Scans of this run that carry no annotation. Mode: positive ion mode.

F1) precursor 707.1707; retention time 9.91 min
m/z (Th)	int
167.049	4
176.063	4
211.113	6
223.063	10
225.076	5
301.060	9
302.066	4
311.096	4
355.069	7
356.077	8
357.070	7
358.060	8
359.025	6
360.033	7
361.012	6
371.089	9
373.097	9
431.094	6
447.107	4
703.484	5
707.163	100

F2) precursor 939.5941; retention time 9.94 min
m/z (Th)	int
661.397	7
939.587	100

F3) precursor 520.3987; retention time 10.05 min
m/z (Th)	int
103.123	5
145.101	15
149.093	9
154.025	6
162.126	6
163.080	5
177.095	6
181.120	13
190.122	16
191.107	18
192.116	5
209.123	10
218.107	7
219.101	9
232.130	19
250.143	100
251.149	18
278.138	7
296.149	24
408.278	12
472.311	6
520.394	13

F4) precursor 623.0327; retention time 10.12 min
m/z (Th)	int
269.936	4
289.943	8
331.954	9
351.959	6
353.953	4
373.964	4
393.971	18
395.964	6
413.980	13
414.964	4
415.971	16
455.985	15
457.986	6
475.992	23
477.990	39
478.988	7
540.005	100
541.005	12
558.019	32
623.031	98

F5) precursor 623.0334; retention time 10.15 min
m/z (Th)	int
269.941	4
287.947	4
289.944	6
291.938	4
331.953	11
333.950	4
351.960	10
353.955	6
393.968	18
395.968	5
413.976	13
415.969	14
416.957	4
455.988	18
457.982	7
475.992	19
477.987	38
540.006	100
541.006	10
558.013	31
559.015	4
623.030	98

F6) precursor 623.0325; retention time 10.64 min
m/z (Th)	int
125.993	4
289.943	5
290.927	4
331.954	9
333.948	4
351.961	6
353.956	5
391.972	4
393.969	23
413.977	13
415.972	16
455.987	18
457.984	5
475.993	18
477.990	32
478.989	6
540.006	92
541.009	12
558.017	31
559.015	6
623.030	100

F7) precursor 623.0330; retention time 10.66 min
m/z (Th)	int
287.948	4
289.943	6
291.936	4
331.955	7
351.962	8
353.957	7
391.980	3
393.973	17
413.978	16
415.976	13
416.964	4
455.987	18
457.986	7
475.995	19
477.992	42
478.996	4
540.009	100
541.010	14
558.019	30
623.035	92

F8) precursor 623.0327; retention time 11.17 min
m/z (Th)	int
245.937	5
289.943	6
331.955	14
351.960	10
352.942	4
353.958	4
371.968	4
393.973	18
413.976	14
415.975	15
416.955	5
455.988	21
457.978	5
475.995	24
477.990	40
478.988	5
540.007	100
541.014	10
558.019	29
623.034	93

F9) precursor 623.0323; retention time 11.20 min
m/z (Th)	int
269.939	4
287.951	5
289.942	8
291.939	5
329.960	4
331.953	11
333.949	6
351.961	8
353.959	6
393.970	25
394.973	4
395.969	4
413.979	14
415.971	14
416.964	4
455.989	20
457.985	6
475.994	23
477.990	45
478.980	4
540.005	100
541.010	12
558.016	30
623.031	98

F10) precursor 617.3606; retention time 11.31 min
m/z (Th)	int
120.971	12
205.125	10
219.177	74
220.181	31
336.129	27
354.130	17
355.122	13
357.126	10
480.219	9
553.977	13
615.453	10
615.581	100

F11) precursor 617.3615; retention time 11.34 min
m/z (Th)	int
156.981	6
219.175	100
220.178	12
221.177	11
227.113	6
259.169	7
284.062	6
293.126	6
307.113	6
333.115	14
336.124	40
337.125	13
352.138	6
353.127	14
354.127	12
355.139	12
377.124	7
520.186	9
540.001	7
615.440	6
615.582	41

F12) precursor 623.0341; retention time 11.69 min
m/z (Th)	int
125.984	5
236.912	5
248.005	5
265.957	7
269.995	7
275.938	5
292.924	8
309.943	5
311.952	12
331.959	15
333.951	7
351.963	15
353.951	7
373.952	6
393.970	25
411.984	9
413.979	21
415.976	19
455.985	17
475.985	16
477.991	31
496.302	6
540.003	74
541.007	8
558.021	40
602.035	9
621.400	5
623.032	100

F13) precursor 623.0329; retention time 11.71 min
m/z (Th)	int
132.102	10
168.001	11
225.956	8
249.984	7
287.949	14
290.001	8
310.991	14
331.943	11
351.955	10
352.937	11
353.968	11
356.031	12
393.971	32
395.995	8
413.977	22
415.974	14
455.986	21
475.976	15
476.001	14
477.993	25
479.980	8
494.016	8
540.005	96
540.997	10
558.025	30
559.024	11
603.013	12
623.035	100

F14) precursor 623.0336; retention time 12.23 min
m/z (Th)	int
158.969	56
200.952	34
216.029	35
323.183	43
393.948	38
415.957	45
477.987	64
520.000	37
540.003	70
558.015	45
623.033	100

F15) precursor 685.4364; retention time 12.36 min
m/z (Th)	int
158.961	3
210.049	3
226.949	2
239.097	2
256.007	2
665.463	2
685.436	100

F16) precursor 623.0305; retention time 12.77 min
m/z (Th)	int
125.993	38
158.975	45
226.951	89
287.940	37
306.930	38
354.924	40
413.960	52
477.998	65
540.010	100
558.014	42
623.033	96

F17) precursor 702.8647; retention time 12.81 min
m/z (Th)	int
158.965	29
226.952	100
227.954	7
294.936	12
298.026	11
362.925	19
366.975	5
430.925	5
486.980	5

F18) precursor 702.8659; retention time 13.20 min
m/z (Th)	int
158.964	18
226.952	100
227.953	7
294.938	10
362.927	13
363.932	3
425.880	3
430.913	9
431.918	3
498.889	3

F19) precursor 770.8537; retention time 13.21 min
m/z (Th)	int
158.966	7
195.002	5
226.952	100
227.956	2
294.944	3
336.929	3
362.927	29
363.933	3
430.912	19
498.899	6

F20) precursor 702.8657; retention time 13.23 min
m/z (Th)	int
90.978	4
158.963	13
226.952	100
227.952	5
294.937	2
362.926	14
430.914	11

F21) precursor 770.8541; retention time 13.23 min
m/z (Th)	int
158.964	4
195.004	5
226.951	100
227.953	3
228.959	3
294.937	3
362.927	34
363.937	3
430.911	17
498.901	2
566.891	5

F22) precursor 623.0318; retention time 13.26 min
m/z (Th)	int
158.961	9
200.952	34
226.955	20
227.958	15
238.230	9
329.967	8
331.954	8
334.954	8
336.935	8
353.958	10
359.019	9
365.817	11
373.962	10
393.971	17
395.966	17
413.980	19
415.963	22
455.985	22
475.992	39
477.984	58
478.970	12
496.005	8
540.002	100
541.005	8
558.014	17
560.047	14
623.028	96

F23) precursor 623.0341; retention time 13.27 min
m/z (Th)	int
156.951	6
158.968	15
200.950	7
216.925	11
226.949	17
227.919	6
246.925	6
248.915	6
268.987	5
269.936	7
270.988	7
291.935	6
333.963	5
393.975	19
413.979	9
415.973	6
455.987	8
456.988	11
457.984	10
475.993	14
477.992	40
494.011	6
516.149	6
540.005	100
541.017	11
558.018	20
559.030	10
623.036	59

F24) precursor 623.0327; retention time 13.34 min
m/z (Th)	int
125.996	4
269.940	4
287.944	3
289.940	5
309.957	5
329.952	4
331.951	10
351.958	5
353.954	5
373.973	4
393.973	17
395.963	4
413.975	14
415.973	15
416.952	4
455.989	15
457.979	5
475.992	11
476.986	4
477.990	30
540.009	70
541.004	14
558.018	25
559.019	4
623.033	100

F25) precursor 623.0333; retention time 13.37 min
m/z (Th)	int
125.993	4
248.979	4
269.936	8
285.948	4
289.944	4
290.930	5
309.956	4
311.942	4
331.954	9
349.961	4
351.964	5
352.941	5
353.951	7
371.967	4
393.971	17
413.973	16
415.974	18
455.988	19
457.983	6
475.992	27
477.988	32
478.999	8
540.007	100
541.011	11
558.014	25
560.018	4
623.032	97

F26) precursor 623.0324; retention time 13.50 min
m/z (Th)	int
125.990	4
289.945	6
290.926	4
331.953	8
351.960	8
353.956	5
393.969	23
394.969	4
395.962	4
413.977	13
415.970	14
455.986	20
457.984	8
475.994	20
477.988	40
478.986	5
540.004	100
541.008	14
558.016	34
623.031	97

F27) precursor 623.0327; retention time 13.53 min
m/z (Th)	int
269.938	4
289.942	5
290.929	4
309.952	3
331.950	8
333.950	5
351.959	6
353.954	6
393.971	24
395.968	4
413.974	14
415.974	11
455.985	18
457.984	7
475.993	21
477.989	40
478.989	6
540.005	100
541.006	10
558.016	34
559.021	4
623.030	97

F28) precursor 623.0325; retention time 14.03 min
m/z (Th)	int
287.950	4
289.944	5
291.939	3
331.954	10
351.960	8
353.957	4
373.962	5
393.970	18
395.963	4
411.982	3
413.979	14
415.973	12
455.986	16
457.985	7
475.996	18
477.989	41
478.989	4
540.007	100
541.009	11
558.017	28
623.032	93

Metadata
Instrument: maXis
Setting: bioreactor
Treatment: Leucochoic acid
Time: 1 h
Data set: Bile Acid Bioreactor Samples
Tags: Bile Acids
